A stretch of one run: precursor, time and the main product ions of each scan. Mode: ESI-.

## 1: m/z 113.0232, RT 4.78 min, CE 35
71.013|8.1; 71.049|2.6; 72.044|11.5; 74.023|100.0; 98.023|7.1

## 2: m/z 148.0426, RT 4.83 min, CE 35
59.013|32.0; 71.013|90.5; 72.992|18.9; 75.007|100.0; 83.013|10.2; 85.028|11.7; 89.023|36.4; 100.039|9.5; 101.023|22.1; 101.043|8.3

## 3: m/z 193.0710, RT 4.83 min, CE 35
59.013|9.8; 74.023|4.3; 81.045|2.7; 93.045|2.9; 98.023|2.3; 110.071|100.0; 132.056|2.5; 134.071|7.7; 152.082|4.3; 154.061|57.6

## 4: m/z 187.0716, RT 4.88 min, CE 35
58.029|32.6; 84.044|2.9; 101.071|10.1; 125.071|100.0; 127.050|89.0; 128.034|17.4; 143.081|6.8; 145.061|91.3; 169.061|18.0; 187.072|34.9

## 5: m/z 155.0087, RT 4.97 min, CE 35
111.019|100.0; 112.022|2.7

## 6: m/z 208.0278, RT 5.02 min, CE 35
70.029|6.3; 72.044|12.4; 72.992|2.3; 98.023|55.8; 100.039|60.4; 104.034|2.1; 120.995|5.1; 130.050|100.0; 174.040|10.3; 208.028|2.1

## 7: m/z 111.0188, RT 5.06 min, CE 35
68.994|100.0; 85.028|4.5

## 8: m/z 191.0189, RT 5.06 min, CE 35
59.013|85.4; 59.939|34.8; 71.012|45.9; 74.095|36.1; 83.041|39.1; 85.029|88.3; 99.062|33.7; 101.023|100.0; 134.065|36.3

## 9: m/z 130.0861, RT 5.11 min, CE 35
130.048|1.5; 130.086|100.0; 130.106|0.6; 130.119|0.9; 130.129|0.8

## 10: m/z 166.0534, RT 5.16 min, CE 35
68.994|2.6; 79.956|33.7; 80.964|3.0; 166.053|100.0

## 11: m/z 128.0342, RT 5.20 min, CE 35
67.952|0.5; 82.029|3.4; 84.044|0.9; 128.034|100.0

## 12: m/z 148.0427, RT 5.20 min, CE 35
59.013|41.0; 63.961|9.2; 71.012|32.2; 89.023|27.8; 100.039|100.0; 101.042|79.2; 116.909|12.8; 121.988|13.0

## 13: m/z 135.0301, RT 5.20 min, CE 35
65.013|1.3; 92.024|41.1; 92.050|0.9; 93.028|1.1; 135.030|100.0

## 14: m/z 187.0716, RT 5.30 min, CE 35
58.029|32.0; 83.060|2.4; 101.071|11.8; 125.071|100.0; 127.050|81.3; 128.034|15.0; 143.081|8.9; 145.061|77.3; 169.061|19.1; 187.072|31.6

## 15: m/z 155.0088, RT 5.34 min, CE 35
111.019|100.0; 112.022|2.6

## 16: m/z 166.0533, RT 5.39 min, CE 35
52.642|5.7; 68.661|7.0; 81.952|100.0; 82.736|6.0; 82.959|9.5; 103.714|8.0; 110.692|7.0; 127.050|91.7; 129.601|8.2

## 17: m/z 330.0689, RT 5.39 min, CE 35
61.987|100.0

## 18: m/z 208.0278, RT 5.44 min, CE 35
70.029|5.6; 72.044|11.8; 72.992|2.4; 98.023|59.1; 100.039|57.5; 120.995|6.7; 130.050|100.0; 131.053|2.4; 174.040|10.2

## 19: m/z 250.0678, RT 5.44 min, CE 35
61.987|100.0; 125.071|9.6; 127.050|12.6; 128.034|2.9; 143.081|2.2; 145.061|12.0; 169.061|9.2; 187.072|29.9

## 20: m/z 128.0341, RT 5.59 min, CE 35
82.028|2.9; 84.044|1.2; 128.034|100.0

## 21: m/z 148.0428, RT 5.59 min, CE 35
71.013|2.2; 82.040|2.1; 89.023|2.2; 107.035|8.7; 108.019|5.0; 126.030|21.6; 133.014|100.0

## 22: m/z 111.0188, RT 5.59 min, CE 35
68.994|100.0

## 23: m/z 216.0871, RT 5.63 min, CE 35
61.987|32.5; 74.023|19.4; 87.055|14.8; 88.039|38.8; 131.045|100.0; 146.081|16.2; 150.041|14.7; 155.045|25.8; 157.076|19.8; 200.092|16.6

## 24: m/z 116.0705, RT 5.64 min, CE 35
73.028|0.9; 74.023|3.1; 116.071|100.0

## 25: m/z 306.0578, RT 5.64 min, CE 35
61.987|100.0; 140.034|4.2; 143.045|3.1; 153.030|64.4; 183.040|7.7; 243.062|13.0

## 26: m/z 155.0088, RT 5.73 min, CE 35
111.019|100.0; 112.022|2.4

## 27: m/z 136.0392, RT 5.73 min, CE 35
92.049|100.0; 93.033|2.5; 93.052|3.6; 136.039|59.4

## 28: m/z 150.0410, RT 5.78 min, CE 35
78.984|16.4; 80.037|11.8; 81.044|64.9; 82.028|19.9; 95.024|17.5; 108.044|100.0; 108.080|6.9; 109.039|36.6; 110.024|99.5; 122.920|6.8

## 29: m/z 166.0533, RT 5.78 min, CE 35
78.957|10.3; 81.952|88.8; 98.023|9.3; 125.034|12.7; 127.050|100.0; 133.993|8.9; 150.017|10.4

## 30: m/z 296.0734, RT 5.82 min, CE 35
61.987|100.0

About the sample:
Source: Saccharomyces cerevisiae
Acquired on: Thermo Q Exactive Orbitrap
Extract: 80% methanol
Genotype: histone H3 H113N mutant
Medium: yeast Synthetic Complete Medium
Material: yeast cells
Title: A pathogenic role for histone H3 copper reductase activity in a yeast model of Friedreich’s Ataxia
